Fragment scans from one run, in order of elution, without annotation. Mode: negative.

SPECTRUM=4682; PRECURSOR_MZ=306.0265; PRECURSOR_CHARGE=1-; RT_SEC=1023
# ProductMz	height
59.013	1.000
60.017	0.332
141.017	0.397
142.020	0.357
//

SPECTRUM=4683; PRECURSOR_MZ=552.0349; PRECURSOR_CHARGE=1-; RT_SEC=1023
# ProductMz	height
59.013	0.273
60.017	0.043
141.017	1.000
142.020	0.390
//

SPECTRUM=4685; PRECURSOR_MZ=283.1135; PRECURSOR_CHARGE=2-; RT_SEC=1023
# ProductMz	height
88.040	1.000
112.052	0.059
130.062	0.304
152.044	0.024
199.070	0.021
//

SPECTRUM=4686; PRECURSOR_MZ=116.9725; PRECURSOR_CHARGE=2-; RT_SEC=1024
# ProductMz	height
59.013	1.000
73.029	0.367
99.009	0.023
116.973	0.115
//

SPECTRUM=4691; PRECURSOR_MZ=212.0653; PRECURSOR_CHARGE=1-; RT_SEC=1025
# ProductMz	height
88.040	1.000
112.052	0.023
130.062	0.178
//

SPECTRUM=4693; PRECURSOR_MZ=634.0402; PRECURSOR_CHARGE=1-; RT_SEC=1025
# ProductMz	height
59.013	0.222
60.017	0.029
141.017	1.000
142.020	0.332
223.020	0.030
//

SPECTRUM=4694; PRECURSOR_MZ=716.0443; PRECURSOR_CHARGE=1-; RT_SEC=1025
# ProductMz	height
59.013	0.169
141.017	1.000
142.020	0.281
223.020	0.056
224.023	0.024
//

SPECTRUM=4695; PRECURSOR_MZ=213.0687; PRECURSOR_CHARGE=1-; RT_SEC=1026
# ProductMz	height
88.040	1.000
89.044	0.801
113.055	0.023
130.062	0.094
131.059	0.046
131.066	0.196
//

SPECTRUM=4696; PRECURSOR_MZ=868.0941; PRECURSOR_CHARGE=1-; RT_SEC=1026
# ProductMz	height
88.040	0.047
130.062	0.144
141.017	1.000
170.044	0.023
212.065	0.345
223.020	0.079
//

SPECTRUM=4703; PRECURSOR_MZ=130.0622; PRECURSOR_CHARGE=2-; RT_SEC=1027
# ProductMz	height
88.040	1.000
//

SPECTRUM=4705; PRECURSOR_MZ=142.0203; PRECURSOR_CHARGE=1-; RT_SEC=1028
# ProductMz	height
59.013	1.000
60.017	0.971
//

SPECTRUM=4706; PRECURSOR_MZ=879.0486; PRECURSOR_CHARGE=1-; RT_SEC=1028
# ProductMz	height
141.017	1.000
223.020	0.119
305.023	0.036
//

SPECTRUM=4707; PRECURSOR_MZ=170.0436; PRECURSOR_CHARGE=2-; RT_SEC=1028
# ProductMz	height
59.013	0.057
88.040	1.000
//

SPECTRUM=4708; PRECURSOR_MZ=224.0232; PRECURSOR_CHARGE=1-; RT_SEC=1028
# ProductMz	height
59.013	1.000
60.017	0.497
141.017	0.113
142.020	0.216
//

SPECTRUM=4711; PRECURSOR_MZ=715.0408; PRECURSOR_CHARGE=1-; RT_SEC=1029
# ProductMz	height
59.013	0.144
141.017	1.000
223.020	0.063
//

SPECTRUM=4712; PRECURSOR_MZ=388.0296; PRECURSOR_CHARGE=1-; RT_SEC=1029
# ProductMz	height
59.013	0.792
60.017	0.179
141.017	1.000
142.020	0.640
//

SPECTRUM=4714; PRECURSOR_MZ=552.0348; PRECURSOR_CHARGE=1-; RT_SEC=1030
# ProductMz	height
59.013	0.274
60.017	0.045
141.017	1.000
142.020	0.391
//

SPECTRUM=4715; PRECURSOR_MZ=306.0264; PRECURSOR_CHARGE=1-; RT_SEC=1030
# ProductMz	height
59.013	1.000
60.017	0.302
141.017	0.393
142.020	0.355
//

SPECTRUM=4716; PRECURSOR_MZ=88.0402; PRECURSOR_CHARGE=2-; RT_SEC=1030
# ProductMz	height
88.040	1.000
//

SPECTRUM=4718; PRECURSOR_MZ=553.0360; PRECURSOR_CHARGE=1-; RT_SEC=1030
# ProductMz	height
59.013	0.292
60.017	0.024
61.018	0.038
141.017	1.000
142.020	0.188
143.021	0.305
//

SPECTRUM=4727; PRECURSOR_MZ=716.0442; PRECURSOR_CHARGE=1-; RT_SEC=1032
# ProductMz	height
59.013	0.167
141.017	1.000
142.020	0.282
223.020	0.051
224.024	0.027
//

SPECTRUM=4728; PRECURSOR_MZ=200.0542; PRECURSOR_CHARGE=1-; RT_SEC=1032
# ProductMz	height
72.009	0.024
74.024	0.345
118.051	1.000
//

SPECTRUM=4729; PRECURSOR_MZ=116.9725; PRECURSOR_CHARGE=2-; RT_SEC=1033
# ProductMz	height
59.013	1.000
73.029	0.338
74.962	0.024
116.972	0.105
//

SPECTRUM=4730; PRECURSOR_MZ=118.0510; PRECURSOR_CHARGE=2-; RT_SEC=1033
# ProductMz	height
72.009	0.065
74.024	1.000
118.051	0.208
//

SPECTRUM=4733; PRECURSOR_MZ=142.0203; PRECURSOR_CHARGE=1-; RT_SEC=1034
# ProductMz	height
59.013	1.000
60.017	0.971
//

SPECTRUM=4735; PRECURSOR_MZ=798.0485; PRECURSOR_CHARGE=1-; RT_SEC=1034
# ProductMz	height
59.013	0.148
141.017	1.000
142.020	0.240
223.020	0.077
224.024	0.033
//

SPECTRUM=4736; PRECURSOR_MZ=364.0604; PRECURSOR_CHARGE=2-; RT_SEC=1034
# ProductMz	height
59.013	0.034
74.024	0.083
116.973	0.031
118.051	1.000
200.054	0.096
//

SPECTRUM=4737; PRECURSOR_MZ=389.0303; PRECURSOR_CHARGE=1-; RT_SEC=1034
# ProductMz	height
59.013	0.847
60.017	0.083
61.018	0.183
141.017	1.000
142.020	0.211
143.021	0.553
//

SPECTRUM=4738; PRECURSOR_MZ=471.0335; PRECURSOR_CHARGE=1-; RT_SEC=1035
# ProductMz	height
59.013	0.539
60.017	0.058
61.018	0.095
141.017	1.000
142.020	0.203
143.021	0.396
//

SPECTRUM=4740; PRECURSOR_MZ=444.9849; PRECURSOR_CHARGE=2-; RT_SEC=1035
# ProductMz	height
59.013	0.071
116.973	1.000
141.017	0.140
//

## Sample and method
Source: Mus musculus
MS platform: Thermo Exactive Plus Orbitrap
Preparation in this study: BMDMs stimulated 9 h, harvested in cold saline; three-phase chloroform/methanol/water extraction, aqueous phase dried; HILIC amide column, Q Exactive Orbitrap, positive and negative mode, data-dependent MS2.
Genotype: wild type
Time: 9 h
Material: bone marrow-derived macrophages
Method: HILIC, negative mode
Treatment: LPS
Study: Innate immune and metabolic signaling retain damaged mitochondria at cell membranes for mitoxyperilysis
Accession: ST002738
